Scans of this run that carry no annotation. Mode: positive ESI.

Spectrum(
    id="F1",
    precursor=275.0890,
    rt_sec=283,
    peak_list=[
    (132.929,25),
    (153.098,32),
    (156.048,35),
    (163.110,29),
    (167.120,25),
    (181.121,33),
    (185.126,15),
    (239.179,19),
    (264.121,35),
    (272.986,19),
    (273.180,27),
    (275.088,100)
]
)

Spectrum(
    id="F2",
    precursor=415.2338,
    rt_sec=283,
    peak_list=[
    (135.074,9),
    (137.093,10),
    (143.108,9),
    (155.104,9),
    (161.095,7),
    (171.092,15),
    (181.052,8),
    (208.180,8),
    (211.070,10),
    (216.758,9),
    (217.077,8),
    (219.094,8),
    (227.117,9),
    (233.111,11),
    (233.138,10),
    (257.142,8),
    (259.195,10),
    (296.111,9),
    (311.186,8),
    (321.826,8),
    (336.804,10),
    (377.234,8),
    (398.220,8),
    (398.383,11),
    (399.252,8),
    (402.122,10),
    (413.218,9),
    (415.232,100)
]
)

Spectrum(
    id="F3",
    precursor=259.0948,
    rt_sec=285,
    peak_list=[
    (105.037,36),
    (123.010,20),
    (151.110,32),
    (175.139,30),
    (179.043,22),
    (183.077,20),
    (185.140,17),
    (198.076,15),
    (200.149,26),
    (204.045,18),
    (221.099,31),
    (227.058,27),
    (232.998,40),
    (236.095,38),
    (237.098,28),
    (239.117,19),
    (243.076,22),
    (243.794,18),
    (245.101,29),
    (257.235,24),
    (259.095,100)
]
)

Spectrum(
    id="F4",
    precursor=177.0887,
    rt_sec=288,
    peak_list=[
    (107.079,25),
    (127.007,44),
    (128.980,31),
    (129.013,35),
    (137.089,33),
    (149.137,35),
    (158.003,39),
    (158.114,36),
    (158.968,45),
    (168.082,34),
    (175.105,45),
    (175.124,29),
    (177.091,100)
]
)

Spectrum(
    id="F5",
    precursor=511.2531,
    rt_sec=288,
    peak_list=[
    (147.083,60),
    (157.097,67),
    (175.016,59),
    (204.210,81),
    (209.158,62),
    (227.130,67),
    (229.126,57),
    (232.134,71),
    (235.142,65),
    (255.126,70),
    (264.125,65),
    (267.164,73),
    (277.129,70),
    (279.194,56),
    (297.140,100),
    (339.264,75),
    (343.102,70),
    (355.113,57),
    (356.292,71),
    (374.095,65),
    (386.125,73),
    (406.228,70),
    (431.249,57),
    (469.329,67),
    (477.318,73),
    (482.717,71),
    (508.247,62),
    (509.266,62)
]
)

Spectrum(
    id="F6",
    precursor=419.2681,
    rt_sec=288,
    peak_list=[
    (125.059,47),
    (210.083,61),
    (211.145,61),
    (213.114,47),
    (219.112,53),
    (223.131,49),
    (242.140,52),
    (259.157,61),
    (263.171,64),
    (265.839,51),
    (283.152,43),
    (311.668,45),
    (319.123,52),
    (338.205,100),
    (342.210,60),
    (357.209,44),
    (361.185,51),
    (366.123,71),
    (371.145,45),
    (387.228,48),
    (393.102,40),
    (400.265,45),
    (401.255,85),
    (402.263,49),
    (416.291,52),
    (417.136,55),
    (417.224,57),
    (417.372,43)
]
)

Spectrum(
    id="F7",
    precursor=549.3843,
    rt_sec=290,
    peak_list=[
    (184.075,51),
    (194.116,38),
    (209.025,46),
    (227.163,47),
    (251.120,43),
    (251.163,46),
    (254.126,39),
    (266.778,42),
    (294.135,38),
    (295.179,46),
    (335.185,51),
    (359.240,39),
    (360.229,51),
    (366.867,38),
    (370.796,60),
    (378.215,37),
    (379.175,43),
    (380.712,44),
    (393.264,39),
    (405.227,38),
    (418.259,37),
    (467.081,41),
    (514.260,46),
    (519.473,38),
    (535.335,38),
    (547.293,100),
    (547.362,49),
    (549.381,60)
]
)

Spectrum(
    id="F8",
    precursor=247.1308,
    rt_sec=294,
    peak_list=[
    (135.056,27),
    (148.188,26),
    (187.079,27),
    (188.907,17),
    (204.014,25),
    (209.163,27),
    (221.179,27),
    (225.035,25),
    (227.085,26),
    (231.134,19),
    (238.908,27),
    (245.117,15),
    (247.129,100)
]
)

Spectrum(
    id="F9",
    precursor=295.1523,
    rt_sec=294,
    peak_list=[
    (91.058,64),
    (93.067,100),
    (125.059,84),
    (128.939,78),
    (137.050,78),
    (138.913,66),
    (156.158,91),
    (179.097,22),
    (183.131,53),
    (187.965,74),
    (189.154,81),
    (195.132,66),
    (211.076,76),
    (215.144,48),
    (239.231,21),
    (249.209,71),
    (252.086,83),
    (259.141,31),
    (265.086,62),
    (275.161,52),
    (275.198,57),
    (277.186,74),
    (293.181,67)
]
)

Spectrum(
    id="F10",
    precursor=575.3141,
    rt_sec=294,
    peak_list=[
    (100.042,45),
    (109.099,57),
    (123.041,60),
    (217.140,47),
    (221.973,75),
    (234.039,44),
    (245.139,99),
    (261.106,49),
    (261.141,51),
    (282.754,59),
    (291.152,44),
    (301.105,52),
    (307.148,66),
    (311.194,51),
    (337.123,55),
    (351.223,66),
    (371.195,46),
    (378.098,63),
    (385.237,46),
    (400.018,52),
    (435.218,52),
    (465.096,60),
    (505.268,45),
    (522.266,76),
    (523.281,45),
    (554.367,47),
    (572.313,59),
    (573.300,100)
]
)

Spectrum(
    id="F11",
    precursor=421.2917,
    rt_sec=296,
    peak_list=[
    (158.900,65),
    (175.021,36),
    (191.110,40),
    (200.053,35),
    (235.127,54),
    (249.184,47),
    (268.122,45),
    (280.073,35),
    (283.149,40),
    (291.149,39),
    (308.178,42),
    (332.131,52),
    (361.170,41),
    (361.303,37),
    (363.185,43),
    (369.024,53),
    (377.054,34),
    (377.267,37),
    (379.373,39),
    (400.253,54),
    (403.245,35),
    (403.272,46),
    (404.253,41),
    (411.178,38),
    (412.296,41),
    (414.721,54),
    (419.244,100),
    (419.415,36)
]
)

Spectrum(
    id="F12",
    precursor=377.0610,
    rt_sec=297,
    peak_list=[
    (119.867,26),
    (142.017,22),
    (153.030,18),
    (157.816,35),
    (165.166,3),
    (173.099,27),
    (193.083,11),
    (194.026,21),
    (206.029,20),
    (206.057,23),
    (207.062,27),
    (211.140,23),
    (246.109,25),
    (256.164,24),
    (261.077,11),
    (288.760,15),
    (294.145,27),
    (305.142,27),
    (311.187,25),
    (330.106,18),
    (341.235,24),
    (360.237,22),
    (361.254,4),
    (375.211,49),
    (375.218,17),
    (377.059,100)
]
)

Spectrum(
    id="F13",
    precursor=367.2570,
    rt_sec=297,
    peak_list=[
    (127.074,12),
    (127.155,12),
    (140.995,9),
    (149.025,11),
    (167.108,12),
    (170.080,10),
    (179.102,11),
    (197.111,12),
    (203.139,13),
    (205.090,11),
    (207.097,14),
    (236.175,12),
    (252.146,10),
    (259.109,11),
    (268.187,14),
    (295.139,10),
    (298.765,11),
    (313.956,12),
    (326.155,15),
    (333.216,13),
    (338.187,11),
    (345.063,14),
    (348.264,12),
    (349.201,10),
    (349.233,12),
    (361.814,12),
    (365.134,100),
    (367.258,31)
]
)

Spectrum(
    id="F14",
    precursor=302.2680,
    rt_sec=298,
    peak_list=[
    (105.072,14),
    (111.043,16),
    (112.075,12),
    (136.077,12),
    (137.078,8),
    (145.065,13),
    (177.168,8),
    (182.087,10),
    (183.185,19),
    (187.131,7),
    (200.050,13),
    (200.155,8),
    (210.068,16),
    (221.923,12),
    (226.213,16),
    (236.237,27),
    (237.241,12),
    (247.171,13),
    (248.246,11),
    (260.125,13),
    (264.157,14),
    (264.234,14),
    (265.232,11),
    (266.173,12),
    (266.244,100),
    (267.249,49),
    (284.255,16),
    (285.209,16)
]
)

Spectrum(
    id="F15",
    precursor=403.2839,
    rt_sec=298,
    peak_list=[
    (106.037,12),
    (149.091,13),
    (158.151,11),
    (178.078,10),
    (217.145,11),
    (219.180,16),
    (226.216,100),
    (227.217,31),
    (270.240,31),
    (272.030,15),
    (279.147,11),
    (279.224,10),
    (287.084,10),
    (291.162,12),
    (308.125,11),
    (309.168,11),
    (317.698,13),
    (333.183,10),
    (336.198,15),
    (348.691,11),
    (385.030,15),
    (400.225,12),
    (400.257,11),
    (400.659,11),
    (400.695,10),
    (401.145,10),
    (401.225,33),
    (401.281,10)
]
)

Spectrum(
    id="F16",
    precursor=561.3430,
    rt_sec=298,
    peak_list=[
    (99.017,60),
    (119.010,48),
    (127.077,44),
    (129.013,60),
    (154.802,49),
    (199.125,51),
    (210.117,65),
    (230.115,45),
    (233.123,46),
    (251.095,46),
    (252.061,49),
    (267.159,60),
    (268.154,42),
    (268.956,52),
    (314.669,47),
    (337.097,53),
    (360.229,45),
    (389.232,49),
    (407.191,51),
    (447.920,54),
    (474.695,46),
    (497.885,58),
    (543.195,43),
    (544.782,43),
    (550.245,51),
    (552.788,46),
    (558.639,54),
    (559.322,100)
]
)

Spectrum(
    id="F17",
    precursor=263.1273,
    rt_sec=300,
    peak_list=[
    (81.974,16),
    (131.969,18),
    (221.123,14),
    (232.136,31),
    (242.093,33),
    (243.104,21),
    (261.031,10),
    (261.108,100)
]
)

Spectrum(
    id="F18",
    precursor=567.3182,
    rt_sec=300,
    peak_list=[
    (151.115,46),
    (163.072,38),
    (195.101,34),
    (209.117,33),
    (251.126,40),
    (274.864,38),
    (275.134,42),
    (291.169,32),
    (295.149,51),
    (323.120,33),
    (349.197,37),
    (351.223,42),
    (366.206,38),
    (367.217,44),
    (381.149,37),
    (393.267,42),
    (394.155,32),
    (436.127,35),
    (474.742,38),
    (479.298,38),
    (496.212,37),
    (518.202,33),
    (547.346,34),
    (550.165,33),
    (565.280,34),
    (565.294,46),
    (565.311,54),
    (565.361,100)
]
)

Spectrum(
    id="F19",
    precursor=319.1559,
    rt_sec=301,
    peak_list=[
    (145.096,91),
    (150.004,82),
    (155.107,77),
    (187.098,100),
    (191.083,97),
    (221.229,67),
    (224.093,91),
    (239.065,58),
    (255.012,65),
    (259.167,67),
    (283.186,74),
    (302.270,75),
    (317.215,86),
    (317.259,95)
]
)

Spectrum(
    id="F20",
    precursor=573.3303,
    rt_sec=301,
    peak_list=[
    (139.075,60),
    (181.162,78),
    (193.091,69),
    (199.033,78),
    (227.118,77),
    (261.107,68),
    (287.078,83),
    (331.177,66),
    (333.194,65),
    (340.798,82),
    (363.174,62),
    (365.265,66),
    (404.197,75),
    (420.737,83),
    (427.237,66),
    (479.194,69),
    (503.310,72),
    (517.320,62),
    (527.195,74),
    (535.333,91),
    (540.364,68),
    (548.300,65),
    (564.696,71),
    (570.248,69),
    (570.790,85),
    (571.220,97),
    (571.308,100),
    (571.338,72)
]
)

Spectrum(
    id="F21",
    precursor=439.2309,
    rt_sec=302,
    peak_list=[
    (103.060,13),
    (117.069,17),
    (165.094,14),
    (180.076,17),
    (183.010,12),
    (195.105,10),
    (205.113,17),
    (211.105,13),
    (237.140,11),
    (279.128,11),
    (285.741,14),
    (303.241,13),
    (306.204,17),
    (309.046,16),
    (309.214,13),
    (319.187,16),
    (359.969,17),
    (365.268,12),
    (366.181,12),
    (369.238,14),
    (384.165,17),
    (403.238,16),
    (421.261,17),
    (430.218,17),
    (436.262,10),
    (437.219,11),
    (437.277,15),
    (439.230,100)
]
)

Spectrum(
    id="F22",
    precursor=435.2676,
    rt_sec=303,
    peak_list=[
    (97.858,19),
    (110.972,17),
    (117.073,21),
    (193.072,20),
    (195.099,16),
    (245.064,16),
    (246.146,24),
    (249.147,16),
    (251.133,17),
    (291.146,16),
    (291.744,18),
    (307.149,18),
    (319.195,17),
    (320.081,20),
    (336.163,16),
    (347.115,17),
    (365.291,21),
    (379.125,28),
    (387.092,19),
    (389.771,17),
    (398.254,19),
    (399.247,18),
    (405.953,17),
    (415.196,19),
    (415.265,29),
    (419.294,17),
    (433.264,26),
    (435.270,100)
]
)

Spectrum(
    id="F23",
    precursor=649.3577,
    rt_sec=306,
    peak_list=[
    (143.104,35),
    (167.069,40),
    (171.109,31),
    (182.082,37),
    (217.172,47),
    (220.940,34),
    (233.075,47),
    (249.137,33),
    (265.090,40),
    (268.181,33),
    (307.192,44),
    (310.201,43),
    (358.652,41),
    (365.134,50),
    (416.153,37),
    (431.201,31),
    (435.252,51),
    (464.285,33),
    (469.261,40),
    (475.225,34),
    (486.999,39),
    (495.287,32),
    (567.240,35),
    (611.872,33),
    (628.311,37),
    (647.296,40),
    (647.421,33),
    (649.365,100)
]
)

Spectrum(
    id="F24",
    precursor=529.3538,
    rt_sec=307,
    peak_list=[
    (91.054,46),
    (95.010,47),
    (135.109,36),
    (181.087,31),
    (217.157,33),
    (227.133,27),
    (232.999,36),
    (235.121,36),
    (239.115,30),
    (246.140,38),
    (258.191,36),
    (277.163,47),
    (279.211,39),
    (345.170,46),
    (355.234,26),
    (391.809,33),
    (407.240,37),
    (414.182,45),
    (475.407,32),
    (497.251,35),
    (509.258,29),
    (511.359,34),
    (513.259,28),
    (514.337,27),
    (526.885,44),
    (527.159,28),
    (527.369,36),
    (529.350,100)
]
)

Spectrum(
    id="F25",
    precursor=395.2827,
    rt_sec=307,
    peak_list=[
    (105.070,60),
    (107.085,60),
    (125.059,47),
    (159.114,52),
    (163.154,55),
    (167.108,66),
    (183.136,47),
    (205.050,64),
    (249.181,56),
    (262.762,44),
    (279.194,63),
    (285.141,62),
    (287.243,58),
    (295.215,42),
    (305.101,59),
    (320.059,62),
    (320.240,45),
    (333.155,55),
    (336.184,42),
    (353.278,64),
    (355.166,52),
    (357.308,48),
    (365.218,56),
    (375.267,66),
    (377.225,58),
    (388.295,45),
    (393.233,100),
    (393.297,53)
]
)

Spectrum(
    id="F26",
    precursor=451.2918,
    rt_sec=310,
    peak_list=[
    (135.111,58),
    (160.927,51),
    (161.030,55),
    (167.105,65),
    (169.087,92),
    (175.071,71),
    (205.119,78),
    (209.152,57),
    (223.096,51),
    (227.151,57),
    (239.099,52),
    (244.288,62),
    (259.128,51),
    (261.103,63),
    (262.113,51),
    (283.092,58),
    (293.958,65),
    (301.257,58),
    (359.191,71),
    (365.241,68),
    (387.225,92),
    (414.770,51),
    (416.283,54),
    (433.275,60),
    (435.318,83),
    (448.327,60),
    (448.717,100),
    (449.267,72)
]
)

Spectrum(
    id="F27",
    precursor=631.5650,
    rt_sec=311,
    peak_list=[
    (227.124,7),
    (231.243,7),
    (239.121,7),
    (240.789,7),
    (249.147,7),
    (271.165,8),
    (280.260,16),
    (281.250,9),
    (291.146,8),
    (291.180,7),
    (294.159,7),
    (299.271,7),
    (316.286,100),
    (317.288,33),
    (319.171,8),
    (321.128,8),
    (337.112,7),
    (363.247,7),
    (374.227,8),
    (388.185,7),
    (390.203,7),
    (451.513,8),
    (452.202,9),
    (557.704,7),
    (569.403,7),
    (585.338,8),
    (595.350,7),
    (629.350,8)
]
)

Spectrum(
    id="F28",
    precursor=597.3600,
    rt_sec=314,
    peak_list=[
    (106.087,20),
    (123.044,22),
    (130.997,24),
    (186.122,21),
    (189.091,22),
    (203.060,21),
    (225.053,25),
    (249.241,18),
    (252.166,25),
    (274.159,18),
    (277.133,22),
    (347.162,24),
    (351.246,21),
    (352.220,20),
    (353.271,21),
    (409.236,23),
    (419.249,20),
    (438.143,19),
    (521.198,21),
    (527.177,21),
    (543.321,20),
    (578.352,22),
    (594.283,21),
    (594.328,20),
    (594.795,21),
    (595.315,22),
    (595.358,22),
    (597.354,100)
]
)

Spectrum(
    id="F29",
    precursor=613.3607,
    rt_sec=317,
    peak_list=[
    (105.068,66),
    (143.099,67),
    (153.106,76),
    (199.092,63),
    (227.109,63),
    (247.137,58),
    (320.810,58),
    (335.211,69),
    (339.154,87),
    (343.194,75),
    (355.181,54),
    (377.235,61),
    (381.376,57),
    (383.119,64),
    (407.224,72),
    (447.272,67),
    (483.329,55),
    (522.198,54),
    (526.149,60),
    (537.311,54),
    (543.297,82),
    (561.371,69),
    (577.348,70),
    (579.305,72),
    (592.976,69),
    (597.283,60),
    (600.327,61),
    (611.310,100)
]
)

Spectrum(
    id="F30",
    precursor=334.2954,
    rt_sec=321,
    peak_list=[
    (110.844,15),
    (175.110,13),
    (181.154,11),
    (183.093,15),
    (201.150,11),
    (207.102,16),
    (217.131,19),
    (219.047,18),
    (225.214,20),
    (237.213,25),
    (242.174,21),
    (245.151,14),
    (251.114,21),
    (251.284,20),
    (288.239,17),
    (296.255,21),
    (298.273,24),
    (299.153,15),
    (314.273,14),
    (315.124,16),
    (315.860,12),
    (316.279,39),
    (317.285,25),
    (318.156,17),
    (319.215,13),
    (332.192,20),
    (332.312,50),
    (334.292,100)
]
)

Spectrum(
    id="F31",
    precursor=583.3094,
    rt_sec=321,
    peak_list=[
    (107.083,31),
    (123.046,38),
    (183.098,31),
    (198.079,32),
    (230.249,30),
    (245.070,29),
    (273.098,32),
    (277.185,28),
    (281.220,31),
    (303.160,40),
    (313.251,41),
    (325.210,32),
    (346.976,30),
    (371.264,34),
    (382.052,32),
    (399.219,34),
    (402.199,28),
    (427.336,34),
    (469.191,28),
    (471.496,32),
    (504.664,39),
    (510.273,28),
    (531.380,28),
    (563.287,28),
    (565.268,31),
    (569.345,29),
    (581.335,38),
    (583.305,100)
]
)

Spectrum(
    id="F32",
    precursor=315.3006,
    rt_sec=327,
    peak_list=[
    (105.034,64),
    (117.905,65),
    (122.087,41),
    (132.049,41),
    (137.096,56),
    (149.061,55),
    (150.057,52),
    (158.021,58),
    (165.138,49),
    (171.101,42),
    (179.150,64),
    (185.091,41),
    (198.017,42),
    (198.087,62),
    (213.038,49),
    (222.086,61),
    (234.218,59),
    (254.255,51),
    (255.249,43),
    (263.232,43),
    (277.215,42),
    (279.187,42),
    (280.250,95),
    (282.272,50),
    (292.880,45),
    (295.289,53),
    (298.272,88),
    (315.296,100)
]
)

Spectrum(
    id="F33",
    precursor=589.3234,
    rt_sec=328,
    peak_list=[
    (97.097,35),
    (123.072,34),
    (125.098,34),
    (161.055,36),
    (171.095,37),
    (203.110,34),
    (227.124,73),
    (289.141,34),
    (293.179,37),
    (333.222,35),
    (343.153,34),
    (383.211,71),
    (384.221,46),
    (390.209,41),
    (397.218,41),
    (400.981,41),
    (401.224,64),
    (449.731,44),
    (468.693,44),
    (520.619,48),
    (538.679,34),
    (553.307,100),
    (571.312,59),
    (572.285,34),
    (572.315,68),
    (572.351,42),
    (575.271,40),
    (587.386,35)
]
)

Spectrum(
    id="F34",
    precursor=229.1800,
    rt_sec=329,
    peak_list=[
    (94.108,73),
    (111.116,85),
    (129.092,100),
    (184.977,60),
    (212.167,69),
    (212.239,90),
    (219.789,60)
]
)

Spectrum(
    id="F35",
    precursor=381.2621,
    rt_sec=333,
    peak_list=[
    (95.065,13),
    (95.086,11),
    (97.064,15),
    (121.102,16),
    (149.091,15),
    (209.117,10),
    (210.074,14),
    (226.111,13),
    (227.183,14),
    (235.109,13),
    (235.250,17),
    (238.946,13),
    (242.085,13),
    (252.166,14),
    (279.237,14),
    (285.213,12),
    (304.173,17),
    (317.858,15),
    (319.148,19),
    (321.099,14),
    (338.318,19),
    (339.895,12),
    (361.239,9),
    (363.262,11),
    (379.140,16),
    (379.209,16),
    (379.243,9),
    (381.259,100)
]
)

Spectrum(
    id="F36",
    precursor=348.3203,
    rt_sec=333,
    peak_list=[
    (153.094,45),
    (167.110,46),
    (201.156,52),
    (202.822,51),
    (203.100,57),
    (203.128,39),
    (205.082,38),
    (235.137,62),
    (239.087,40),
    (239.167,65),
    (255.174,100),
    (262.130,54),
    (287.155,56),
    (298.136,41),
    (301.275,44),
    (305.136,44),
    (305.170,46),
    (306.145,57),
    (307.194,46),
    (310.254,61),
    (311.155,56),
    (328.110,52),
    (329.237,45),
    (329.283,41),
    (331.192,45),
    (332.207,52),
    (342.214,61),
    (346.191,36)
]
)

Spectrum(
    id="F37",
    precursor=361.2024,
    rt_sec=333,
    peak_list=[
    (105.032,54),
    (110.858,42),
    (111.037,49),
    (123.119,53),
    (129.084,72),
    (163.067,51),
    (185.124,54),
    (192.199,43),
    (227.197,72),
    (236.907,56),
    (237.922,57),
    (243.120,38),
    (253.222,44),
    (289.189,41),
    (307.264,42),
    (321.103,100),
    (325.218,46),
    (329.279,42),
    (339.085,42),
    (341.114,35),
    (343.257,46),
    (344.239,59),
    (358.290,41),
    (359.154,38),
    (359.191,48),
    (359.218,43),
    (359.304,67),
    (361.204,46)
]
)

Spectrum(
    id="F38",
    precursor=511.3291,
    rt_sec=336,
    peak_list=[
    (111.045,47),
    (125.101,62),
    (194.124,56),
    (216.752,51),
    (223.122,42),
    (245.150,53),
    (273.111,40),
    (326.233,36),
    (329.173,45),
    (355.312,39),
    (364.791,42),
    (380.882,45),
    (381.220,42),
    (393.267,38),
    (403.273,39),
    (413.189,38),
    (417.273,42),
    (426.817,36),
    (464.430,48),
    (485.304,43),
    (486.282,44),
    (493.279,36),
    (493.321,48),
    (495.348,51),
    (507.811,40),
    (508.290,70),
    (509.299,100),
    (511.330,47)
]
)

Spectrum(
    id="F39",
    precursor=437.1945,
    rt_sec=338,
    peak_list=[
    (157.162,3),
    (217.888,3),
    (221.182,2),
    (225.074,4),
    (236.879,3),
    (252.213,3),
    (271.060,3),
    (289.958,3),
    (290.216,3),
    (316.214,3),
    (337.159,3),
    (340.269,3),
    (381.240,2),
    (389.217,2),
    (390.463,3),
    (405.852,4),
    (411.905,2),
    (412.046,2),
    (413.862,3),
    (419.232,3),
    (422.388,3),
    (424.416,3),
    (426.234,3),
    (427.851,2),
    (435.027,3),
    (435.273,13),
    (435.344,3),
    (437.194,100)
]
)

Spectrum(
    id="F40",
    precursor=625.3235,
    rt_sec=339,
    peak_list=[
    (134.125,40),
    (144.089,22),
    (145.094,22),
    (184.075,28),
    (198.001,26),
    (202.887,26),
    (226.947,21),
    (241.144,21),
    (245.135,21),
    (261.077,25),
    (267.129,25),
    (267.158,23),
    (286.272,29),
    (293.204,24),
    (320.215,24),
    (329.163,20),
    (380.195,22),
    (385.159,25),
    (429.251,31),
    (439.293,24),
    (465.250,25),
    (555.197,24),
    (592.414,22),
    (609.358,22),
    (620.775,26),
    (621.355,20),
    (622.351,31),
    (625.316,100)
]
)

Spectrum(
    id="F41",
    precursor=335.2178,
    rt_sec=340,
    peak_list=[
    (116.060,21),
    (146.056,21),
    (149.062,21),
    (177.165,23),
    (189.148,17),
    (195.109,18),
    (196.089,17),
    (201.121,20),
    (209.048,22),
    (224.128,23),
    (258.907,24),
    (271.111,20),
    (273.144,23),
    (273.180,19),
    (274.870,12),
    (276.198,19),
    (281.062,19),
    (291.165,15),
    (295.180,20),
    (316.227,20),
    (319.218,20),
    (324.162,15),
    (326.892,3),
    (333.199,53),
    (335.218,100)
]
)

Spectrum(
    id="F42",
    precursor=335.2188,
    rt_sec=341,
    peak_list=[
    (82.001,3),
    (92.915,11),
    (163.041,10),
    (181.188,11),
    (182.213,11),
    (188.994,14),
    (199.167,13),
    (224.104,10),
    (227.117,12),
    (229.943,11),
    (247.117,9),
    (264.063,11),
    (278.054,11),
    (294.934,14),
    (295.115,10),
    (315.965,8),
    (321.773,3),
    (322.291,9),
    (331.238,11),
    (333.199,21),
    (335.220,100)
]
)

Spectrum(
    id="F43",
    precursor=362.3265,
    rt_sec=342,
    peak_list=[
    (112.079,30),
    (120.061,25),
    (135.053,30),
    (135.118,20),
    (168.836,19),
    (172.952,27),
    (210.085,32),
    (219.949,22),
    (226.964,22),
    (227.102,20),
    (242.137,23),
    (253.130,20),
    (275.101,29),
    (282.328,24),
    (289.165,20),
    (308.293,18),
    (310.056,18),
    (323.757,19),
    (326.276,23),
    (326.301,20),
    (326.337,26),
    (327.316,28),
    (339.787,30),
    (342.298,25),
    (342.324,30),
    (344.318,100),
    (345.315,21),
    (360.345,20)
]
)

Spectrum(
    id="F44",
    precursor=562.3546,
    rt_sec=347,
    peak_list=[
    (175.150,61),
    (191.101,57),
    (197.016,73),
    (203.091,78),
    (261.109,66),
    (265.255,59),
    (283.240,66),
    (299.260,58),
    (304.670,65),
    (305.105,57),
    (307.187,58),
    (329.203,66),
    (333.173,57),
    (345.211,66),
    (384.137,61),
    (389.111,72),
    (390.121,57),
    (391.254,57),
    (411.102,62),
    (417.230,57),
    (418.715,65),
    (442.227,61),
    (449.326,57),
    (468.123,88),
    (514.807,64),
    (515.200,61),
    (543.335,82),
    (559.345,100)
]
)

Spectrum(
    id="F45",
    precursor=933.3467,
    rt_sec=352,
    peak_list=[
    (116.922,28),
    (162.978,30),
    (249.045,30),
    (267.053,47),
    (268.160,30),
    (278.071,28),
    (285.057,28),
    (289.053,28),
    (299.198,28),
    (300.901,36),
    (311.104,30),
    (311.132,28),
    (337.107,100),
    (354.303,32),
    (356.220,29),
    (389.085,29),
    (435.239,30),
    (451.031,69),
    (452.040,35),
    (461.300,28),
    (469.055,40),
    (469.072,50),
    (470.075,27),
    (506.565,28),
    (619.221,96),
    (620.225,48),
    (625.239,34),
    (669.322,49)
]
)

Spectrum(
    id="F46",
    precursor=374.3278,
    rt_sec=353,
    peak_list=[
    (95.043,12),
    (97.015,10),
    (105.078,8),
    (107.081,8),
    (109.107,12),
    (110.930,8),
    (134.827,11),
    (149.053,10),
    (151.003,10),
    (165.867,9),
    (249.150,11),
    (255.232,44),
    (256.238,14),
    (261.218,10),
    (267.156,11),
    (280.883,9),
    (282.878,8),
    (290.192,10),
    (308.154,11),
    (329.239,13),
    (331.917,11),
    (351.675,10),
    (355.207,11),
    (357.228,16),
    (372.240,12),
    (372.311,57),
    (372.680,11),
    (374.326,100)
]
)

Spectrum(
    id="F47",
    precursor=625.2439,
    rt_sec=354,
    peak_list=[
    (105.070,17),
    (125.096,25),
    (133.092,27),
    (211.148,17),
    (247.137,18),
    (249.121,17),
    (249.892,15),
    (251.045,19),
    (265.158,19),
    (295.133,20),
    (306.904,17),
    (311.131,28),
    (337.104,100),
    (338.111,20),
    (339.238,17),
    (340.255,16),
    (353.188,22),
    (357.202,18),
    (391.250,18),
    (399.076,15),
    (405.250,18),
    (421.252,16),
    (427.422,28),
    (588.351,21),
    (593.232,16),
    (613.866,16),
    (622.413,19),
    (623.345,18)
]
)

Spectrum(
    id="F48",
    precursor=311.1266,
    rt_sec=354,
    peak_list=[
    (117.066,11),
    (142.936,41),
    (149.062,13),
    (153.069,10),
    (159.111,16),
    (177.128,15),
    (191.151,18),
    (193.118,12),
    (206.809,11),
    (207.173,14),
    (217.160,12),
    (221.111,8),
    (223.095,11),
    (248.088,14),
    (270.093,8),
    (270.136,15),
    (274.191,15),
    (275.025,7),
    (275.211,10),
    (286.120,11),
    (291.195,10),
    (292.188,14),
    (293.206,13),
    (295.211,9),
    (296.289,10),
    (309.144,13),
    (309.202,14),
    (311.125,100)
]
)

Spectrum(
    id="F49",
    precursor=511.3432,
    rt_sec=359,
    peak_list=[
    (95.086,19),
    (114.978,18),
    (119.088,19),
    (122.100,15),
    (144.813,26),
    (163.148,14),
    (176.152,20),
    (179.064,11),
    (185.129,13),
    (199.091,17),
    (201.082,12),
    (241.187,14),
    (269.194,16),
    (292.182,13),
    (297.160,16),
    (323.213,13),
    (331.180,13),
    (337.177,19),
    (354.209,22),
    (439.329,16),
    (451.659,15),
    (454.230,18),
    (459.271,11),
    (495.330,11),
    (508.318,12),
    (509.270,11),
    (509.320,17),
    (511.336,100)
]
)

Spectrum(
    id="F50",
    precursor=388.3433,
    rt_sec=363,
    peak_list=[
    (105.070,35),
    (113.054,34),
    (135.113,27),
    (169.017,26),
    (176.149,28),
    (228.195,36),
    (237.035,28),
    (245.138,23),
    (245.231,26),
    (269.244,100),
    (270.135,36),
    (270.252,47),
    (277.175,33),
    (278.030,35),
    (279.160,35),
    (279.184,43),
    (281.232,49),
    (301.180,28),
    (327.211,36),
    (333.164,33),
    (351.252,28),
    (353.247,33),
    (369.309,27),
    (371.285,29),
    (380.198,49),
    (386.260,23),
    (386.327,53),
    (386.371,68)
]
)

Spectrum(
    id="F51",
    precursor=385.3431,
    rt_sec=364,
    peak_list=[
    (123.089,36),
    (123.109,47),
    (166.095,33),
    (192.135,54),
    (194.987,33),
    (227.060,39),
    (261.131,41),
    (269.250,72),
    (285.090,55),
    (287.249,31),
    (311.147,40),
    (315.297,36),
    (319.303,37),
    (321.314,17),
    (322.312,30),
    (323.310,27),
    (327.255,32),
    (336.939,34),
    (351.137,24),
    (362.123,47),
    (366.301,46),
    (367.174,45),
    (383.269,41),
    (383.280,35),
    (383.379,42),
    (385.339,100)
]
)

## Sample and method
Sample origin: Homo sapiens
Acquired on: maXis
Sample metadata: clinical group: healthy; method: electrospray ionization (positive), C18 reverse phase, maXis Impact; material: skin swab; extract: ethanol-water (1:1)
Project: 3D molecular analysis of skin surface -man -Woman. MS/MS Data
